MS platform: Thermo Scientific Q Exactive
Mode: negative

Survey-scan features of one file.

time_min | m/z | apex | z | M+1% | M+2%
8.09 | 125.946 | 4.4e4 | - | - | -
8.10 | 157.871 | 6.3e4 | - | - | -
8.11 | 106.041 | 1.9e5 | - | - | -
8.13 | 141.071 | 3.4e5 | - | - | -
8.13 | 155.874 | 3.0e5 | - | - | -
8.14 | 383.052 | 7.6e4 | - | - | -
8.15 | 382.550 | 3.6e5 | - | - | -
8.15 | 223.798 | 1.5e5 | - | - | -
8.17 | 143.991 | 1.5e5 | - | - | -
8.17 | 123.858 | 7.6e4 | - | - | -
8.17 | 125.855 | 5.9e4 | - | - | -
8.17 | 217.108 | 4.2e4 | - | - | -
8.18 | 140.963 | 3.4e5 | - | - | -
8.18 | 270.942 | 5.6e4 | - | - | -
8.18 | 120.987 | 3.1e4 | - | - | -
8.19 | 159.869 | 4.2e4 | - | - | -
8.20 | 224.803 | 1.6e5 | - | - | -
8.20 | 123.858 | 6.8e4 | - | - | -
8.21 | 136.863 | 1.5e5 | - | - | -
8.21 | 247.843 | 3.9e4 | - | - | -
8.21 | 175.036 | 3.8e4 | - | - | -
8.21 | 228.932 | 3.6e4 | - | - | -
8.21 | 236.065 | 3.1e4 | - | - | -
8.22 | 204.971 | 1.3e5 | - | - | -
8.22 | 157.872 | 1.1e5 | - | - | -
8.22 | 328.984 | 5.4e4 | - | - | -
8.22 | 182.922 | 4.1e4 | - | - | -
8.22 | 365.051 | 3.6e4 | - | - | -
8.23 | 173.956 | 2.3e5 | - | - | -
8.23 | 246.981 | 1.5e5 | - | - | -
8.23 | 180.923 | 1.0e5 | - | - | -
8.23 | 242.176 | 9.0e4 | - | - | -
8.23 | 156.999 | 5.8e4 | - | - | -
8.24 | 141.070 | 3.6e5 | 1 | 5 | -
8.24 | 123.946 | 7.5e4 | - | - | -
8.24 | 93.046 | 3.4e4 | - | - | -
8.25 | 225.796 | 7.7e4 | - | - | -
8.26 | 140.963 | 3.7e5 | - | - | -
8.26 | 286.974 | 6.6e4 | - | - | -
8.26 | 162.960 | 4.0e4 | - | - | -
